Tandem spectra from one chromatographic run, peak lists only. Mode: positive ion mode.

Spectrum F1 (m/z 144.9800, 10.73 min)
1. 62.929  1904
2. 103.955  1071
3. 121.966  10000

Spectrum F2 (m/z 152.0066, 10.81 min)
1. 69.033  2032
2. 88.004  9619
3. 97.010  10000

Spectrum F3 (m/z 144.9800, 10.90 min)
1. 62.929  1818
2. 103.956  1164
3. 121.966  10000

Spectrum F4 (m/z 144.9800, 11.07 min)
1. 62.929  2476
2. 103.955  1655
3. 121.966  10000
4. 144.982  342

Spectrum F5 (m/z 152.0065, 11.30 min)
1. 79.913  996
2. 88.004  10000
3. 97.010  2064
4. 100.014  1560
5. 105.021  1171
6. 111.019  1395

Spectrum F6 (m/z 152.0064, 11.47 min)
1. 67.080  1028
2. 88.004  10000
3. 89.002  1151
4. 97.010  2686
5. 111.020  2014
6. 115.964  1218

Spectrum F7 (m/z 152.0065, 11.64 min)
1. 80.933  1100
2. 88.004  10000
3. 89.002  1774
4. 97.010  2834
5. 100.014  2285
6. 115.964  4829
7. 117.946  1267
8. 138.980  1470

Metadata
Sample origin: Rattus
Acquired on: Q Exactive
Preparation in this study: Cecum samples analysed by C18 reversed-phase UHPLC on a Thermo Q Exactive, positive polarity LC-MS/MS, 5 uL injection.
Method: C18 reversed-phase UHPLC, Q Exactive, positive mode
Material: cecum
Project: SEED - Rat Cecum
Keywords: SEED, CMI, rat, cecum
